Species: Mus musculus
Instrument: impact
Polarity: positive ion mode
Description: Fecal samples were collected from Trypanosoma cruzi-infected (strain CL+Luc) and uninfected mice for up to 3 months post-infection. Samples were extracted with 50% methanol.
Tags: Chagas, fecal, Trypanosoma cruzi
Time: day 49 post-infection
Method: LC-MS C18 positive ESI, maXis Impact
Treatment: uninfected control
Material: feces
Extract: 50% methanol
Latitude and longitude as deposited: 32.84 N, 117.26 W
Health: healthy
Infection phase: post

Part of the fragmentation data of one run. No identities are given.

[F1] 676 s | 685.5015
> 70 % at m/z 679.460, 621.420, 563.377, 505.335, 496.331, 467.312, 447.295, 438.290, 409.270, 389.253.
30–70 % at m/z 525.353, 438.795, 380.248, 117.096.

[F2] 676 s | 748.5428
> 70 % at m/z 745.505, 745.165, 744.837, 687.145, 686.805.
30–70 % at m/z 737.503, 701.813, 701.479, 679.460, 475.813, 475.308, 447.292, 438.288, 417.270.

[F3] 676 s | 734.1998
> 70 % at m/z 687.471, 687.138, 686.804.
30–70 % at m/z 731.501, 731.161.
10–30 % at m/z 731.836, 730.838, 687.802, 540.356, 496.334, 482.314, 438.291, 424.278, 395.252.

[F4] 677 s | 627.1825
> 70 % at m/z 624.953, 624.443.
30–70 % at m/z 625.453.
10–30 % at m/z 625.305.

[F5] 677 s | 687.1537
> 70 % at m/z 685.455.
30–70 % at m/z 679.460, 621.424, 563.375, 505.335, 496.833, 496.332, 467.311, 447.296, 438.792, 438.291, 409.268, 389.253, 380.248.

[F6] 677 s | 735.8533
> 70 % at m/z 687.140.
30–70 % at m/z 687.807, 687.474, 686.807, 511.337.
10–30 % at m/z 733.496, 679.456, 621.422, 482.311, 467.310, 453.295, 447.295, 438.289, 424.276.

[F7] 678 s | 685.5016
> 70 % at m/z 679.460, 447.295, 438.290, 409.268.
30–70 % at m/z 621.422, 563.380, 525.355, 505.336, 496.329, 467.812, 467.311, 438.791, 389.253, 380.247.

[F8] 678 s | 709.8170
> 70 % at m/z 687.140, 686.805.
30–70 % at m/z 687.807, 687.474.
10–30 % at m/z 706.483, 688.140.
≤ 10 % at m/z 708.222, 707.967, 707.722, 707.472, 707.154, 706.821, 706.149, 688.478.

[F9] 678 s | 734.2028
> 70 % at m/z 687.139, 686.806.
30–70 % at m/z 687.473, 511.339, 467.312, 453.297, 424.279.
10–30 % at m/z 731.502, 730.830, 687.812, 496.335, 482.316, 395.257, 389.249.

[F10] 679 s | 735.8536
> 70 % at m/z 687.144.
30–70 % at m/z 733.492, 732.991, 687.471, 686.807, 679.457, 505.333, 482.320, 453.297, 447.292, 438.293, 424.277, 409.268, 366.234.

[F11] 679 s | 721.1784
> 70 % at m/z 701.817.
30–70 % at m/z 719.234, 718.729, 702.153, 701.484, 447.297, 132.105.
10–30 % at m/z 718.978, 718.484, 703.221, 702.482, 505.334, 467.314, 438.295.

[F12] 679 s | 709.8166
> 70 % at m/z 687.474, 687.138, 686.805.
30–70 % at m/z 706.485, 687.808.
10–30 % at m/z 707.477, 707.155, 706.820, 706.151, 688.142.
≤ 10 % at m/z 708.225, 707.968, 707.721, 688.477.

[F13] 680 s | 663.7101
> 70 % at m/z 661.441, 660.437, 660.188.
30–70 % at m/z 660.692, 519.335, 366.239, 117.095.

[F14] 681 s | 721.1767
> 70 % at m/z 718.984, 702.150, 701.812, 701.481.
30–70 % at m/z 718.736, 718.475, 489.329, 467.312, 460.309, 431.280, 409.271, 389.250, 132.105, 117.096.

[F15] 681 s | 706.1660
> 70 % at m/z 687.140, 686.805.
30–70 % at m/z 703.477, 703.229, 687.472.
10–30 % at m/z 703.728, 702.977, 702.818, 702.484, 687.809.
≤ 10 % at m/z 703.971, 703.151, 702.147, 685.954.

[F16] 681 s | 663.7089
> 70 % at m/z 660.440.
30–70 % at m/z 661.412, 660.197, 621.400, 591.397, 584.377, 519.332, 468.811, 446.289, 439.279, 410.252, 374.237, 226.954, 117.099.

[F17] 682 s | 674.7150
> 70 % at m/z 672.435, 621.421, 505.331, 467.313, 447.294, 175.137, 166.132, 108.092.
30–70 % at m/z 563.376, 389.255, 380.247, 331.209, 313.198, 233.180.

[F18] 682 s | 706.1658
> 70 % at m/z 687.138, 686.802.
30–70 % at m/z 703.226, 687.473.
10–30 % at m/z 703.734, 703.478, 702.974, 702.815, 702.477, 687.802.
≤ 10 % at m/z 703.977, 703.164, 438.290, 409.267.

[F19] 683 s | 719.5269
> 70 % at m/z 716.495.
30–70 % at m/z 717.501, 716.826, 716.155, 505.343, 489.324, 467.813, 467.307, 460.307, 438.289, 431.278, 409.267, 402.765, 389.253.

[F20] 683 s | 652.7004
> 70 % at m/z 650.416, 649.438.
30–70 % at m/z 649.678, 649.182, 504.334, 446.273.
10–30 % at m/z 649.520, 490.312.

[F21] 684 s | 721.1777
> 70 % at m/z 679.454, 621.416, 547.360, 496.330, 489.324, 467.311, 447.295, 438.294, 433.275, 431.282, 380.248.
30–70 % at m/z 409.268, 402.261, 117.095.

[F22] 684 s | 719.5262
> 70 % at m/z 716.491, 563.382, 518.349, 438.288, 409.266, 117.095.
30–70 % at m/z 716.824, 621.417, 607.398, 496.328, 467.308, 460.303, 447.295, 431.282.

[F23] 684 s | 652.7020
> 70 % at m/z 650.422, 649.427.
30–70 % at m/z 649.938, 649.692, 554.370, 526.840, 526.344, 504.330, 482.310, 446.288, 417.260, 170.032, 117.095.
10–30 % at m/z 89.066.

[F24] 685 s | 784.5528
> 70 % at m/z 735.504, 720.829.
30–70 % at m/z 736.842, 736.168, 735.829, 721.496, 687.135, 685.462, 511.333, 409.264, 186.128.
10–30 % at m/z 706.145, 447.296, 87.048.

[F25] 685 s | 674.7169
> 70 % at m/z 671.451, 467.312, 389.251, 380.243.
30–70 % at m/z 672.792, 672.437, 671.198, 663.944, 447.291, 366.231, 175.136, 157.124, 87.048, 81.035.

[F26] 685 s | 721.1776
> 70 % at m/z 679.460, 518.349, 489.321, 467.312, 460.305, 447.294, 438.292, 431.281, 409.269, 402.263.
30–70 % at m/z 505.333, 496.331, 389.254, 117.096.

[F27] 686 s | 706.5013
> 70 % at m/z 703.480, 703.229, 687.138, 686.808.
30–70 % at m/z 703.728, 702.975, 687.476, 679.464, 621.418, 496.334, 467.313, 447.295, 438.294, 409.273.

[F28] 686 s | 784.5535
> 70 % at m/z 736.168, 735.507, 721.157, 720.834, 706.482.
30–70 % at m/z 781.544, 735.830, 721.490, 679.464, 555.370, 496.330, 438.287, 410.262, 380.241.

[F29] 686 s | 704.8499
> 70 % at m/z 703.223, 701.817, 701.483.
30–70 % at m/z 702.975, 702.484, 702.149, 687.136, 686.810, 621.421, 525.352, 447.296, 438.295, 409.269, 389.252.

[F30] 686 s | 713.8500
> 70 % at m/z 711.475, 711.226.
30–70 % at m/z 711.724, 710.975, 460.305.
10–30 % at m/z 711.978, 687.810, 518.346, 489.324, 467.309, 447.295, 438.293, 402.260, 351.228.

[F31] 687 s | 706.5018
> 70 % at m/z 703.476, 703.227, 438.291.
30–70 % at m/z 703.726, 702.976, 687.140, 686.801, 679.460, 621.419, 505.337, 467.309, 447.294, 409.269, 389.253.

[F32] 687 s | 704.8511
> 70 % at m/z 703.221, 702.977, 467.312, 438.290.
30–70 % at m/z 702.152, 701.816, 701.480, 679.458, 563.376, 505.332, 496.329, 447.293, 409.270, 380.250.

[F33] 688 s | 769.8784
> 70 % at m/z 721.492, 721.159, 720.828.
30–70 % at m/z 721.833, 706.488.
10–30 % at m/z 767.524, 750.845, 750.513, 706.152, 621.410, 505.334, 475.306, 409.271, 175.137.

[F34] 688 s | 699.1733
> 70 % at m/z 696.967, 525.351, 496.332, 467.310, 438.293, 409.269, 380.249.
30–70 % at m/z 696.714, 505.333, 496.836, 467.812, 447.292, 438.790, 389.252.

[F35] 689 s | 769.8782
> 70 % at m/z 721.498, 721.160.
30–70 % at m/z 721.827, 720.831, 706.482, 706.149, 621.429.
10–30 % at m/z 737.504, 706.827, 679.462, 505.330, 447.294, 446.287, 388.244.

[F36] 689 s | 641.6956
> 70 % at m/z 540.366, 424.276.
30–70 % at m/z 638.168, 584.375, 569.394, 504.332, 453.299, 439.277, 380.249.

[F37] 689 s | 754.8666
> 70 % at m/z 706.487, 706.154.
30–70 % at m/z 735.836, 735.508, 706.819.
10–30 % at m/z 752.517, 752.185, 751.503, 751.185, 736.175, 707.162, 525.350.
≤ 10 % at m/z 711.228, 175.137.

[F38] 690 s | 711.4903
> 70 % at m/z 707.825.
30–70 % at m/z 708.156, 707.490.
10–30 % at m/z 708.488, 687.472, 687.144, 686.808, 496.331, 467.312, 460.302, 431.284, 409.271, 402.262, 373.241.

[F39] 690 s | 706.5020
> 70 % at m/z 679.461, 525.356, 496.334, 467.311, 447.295, 438.293, 409.272.
30–70 % at m/z 563.380, 505.340, 467.812, 438.793, 389.254, 380.248, 117.096.

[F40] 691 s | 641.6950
> 70 % at m/z 639.419, 569.379, 489.337, 467.312, 409.268.
30–70 % at m/z 640.082.

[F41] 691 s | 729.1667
> 70 % at m/z 706.489, 706.154.
30–70 % at m/z 707.158, 706.820.
10–30 % at m/z 707.490.
≤ 10 % at m/z 726.488, 726.163, 725.499, 711.482, 707.824.

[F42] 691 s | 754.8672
> 70 % at m/z 706.822, 706.492.
30–70 % at m/z 706.154.
10–30 % at m/z 752.201, 735.840, 735.505, 707.164, 540.364, 447.288, 409.274, 389.252, 132.106.
≤ 10 % at m/z 751.517, 707.487.

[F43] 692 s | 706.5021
> 70 % at m/z 679.463, 496.333, 467.311, 447.296, 438.290, 409.271.
30–70 % at m/z 621.421, 563.376, 525.353, 505.337, 496.834, 438.793, 389.254, 380.248.

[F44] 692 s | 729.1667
> 70 % at m/z 706.488, 706.151.
30–70 % at m/z 707.156, 706.821.
10–30 % at m/z 707.490.
≤ 10 % at m/z 726.497, 726.164, 725.834, 725.496, 707.830.

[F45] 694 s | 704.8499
> 70 % at m/z 467.308, 447.292, 438.289, 409.267.
30–70 % at m/z 703.226, 679.457, 621.416, 525.351, 505.335, 496.332, 467.813, 438.790, 389.253, 380.247.

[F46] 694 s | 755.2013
> 70 % at m/z 706.819, 706.484, 706.149.
30–70 % at m/z 707.150.
10–30 % at m/z 735.502, 496.331, 467.310, 453.793, 453.288, 438.292, 424.776, 380.248, 117.095, 99.085.

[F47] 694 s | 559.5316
> 70 % at m/z 557.441.

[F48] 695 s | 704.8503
> 70 % at m/z 679.457, 496.331, 467.310, 447.296, 438.289, 409.268.
30–70 % at m/z 621.420, 563.378, 525.855, 525.352, 505.338, 467.813, 389.253, 380.248.

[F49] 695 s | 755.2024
> 70 % at m/z 706.821, 706.486, 706.151.
30–70 % at m/z 707.151.
10–30 % at m/z 737.501, 518.347, 511.335, 496.838, 467.313, 453.300, 424.274, 419.264, 409.271, 395.253.

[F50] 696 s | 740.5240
> 70 % at m/z 721.158, 720.827.
30–70 % at m/z 721.490.
10–30 % at m/z 737.504, 736.829, 722.177, 721.825, 700.218, 505.340, 402.258, 175.139, 132.108, 117.095, 86.101.

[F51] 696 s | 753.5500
> 70 % at m/z 706.484, 706.152.
30–70 % at m/z 707.152, 706.814.
10–30 % at m/z 751.248, 751.008, 750.748, 737.502, 709.471, 467.819, 453.296, 424.273, 409.275, 402.262.

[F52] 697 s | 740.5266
> 70 % at m/z 721.498, 721.159, 720.827.
30–70 % at m/z 738.503, 132.107.
10–30 % at m/z 737.510, 721.823, 621.415, 563.375, 547.365, 467.305, 460.298, 438.291, 431.280.

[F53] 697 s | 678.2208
> 70 % at m/z 675.486, 675.441, 674.950, 674.694, 497.323.
30–70 % at m/z 676.483, 676.149, 675.700, 667.440, 467.819, 454.294, 435.287, 410.258.

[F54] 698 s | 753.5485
> 70 % at m/z 706.487, 706.154.
30–70 % at m/z 751.258, 750.757, 750.507, 706.822, 482.317.
10–30 % at m/z 750.998, 707.158, 511.343, 496.334, 467.319, 453.296, 424.277.

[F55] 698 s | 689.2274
> 70 % at m/z 687.145, 686.805.
30–70 % at m/z 687.471.
10–30 % at m/z 685.957, 670.454, 621.417, 447.295, 389.249, 175.137, 166.135, 157.126, 157.104, 117.095, 108.092.

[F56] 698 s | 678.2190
> 70 % at m/z 676.448, 675.211, 674.951, 674.694, 663.690, 591.884, 584.388, 519.340, 504.328, 497.323, 496.333, 446.292, 396.925, 255.153.

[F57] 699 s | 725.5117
> 70 % at m/z 706.487, 706.151.
30–70 % at m/z 706.820.
10–30 % at m/z 722.492, 722.168, 721.830, 707.151.
≤ 10 % at m/z 722.727, 722.233, 721.494, 711.480, 710.965, 707.489, 467.318.

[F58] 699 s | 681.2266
> 70 % at m/z 678.454, 678.204.
30–70 % at m/z 678.707, 677.952.
10–30 % at m/z 679.454, 679.211, 678.958.
≤ 10 % at m/z 679.406, 678.561, 678.037, 677.710, 667.460, 667.192, 666.945.

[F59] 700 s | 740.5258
> 70 % at m/z 737.494.
30–70 % at m/z 737.247, 736.990, 736.737, 721.147, 720.820, 467.315, 447.288, 431.277, 409.268, 402.256, 389.253, 117.095, 99.085.

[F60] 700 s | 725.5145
> 70 % at m/z 706.485, 706.152.
30–70 % at m/z 706.819.
10–30 % at m/z 722.479, 722.242, 722.159, 721.831, 707.153.
≤ 10 % at m/z 723.998, 723.486, 722.734, 525.346, 496.328, 409.268.
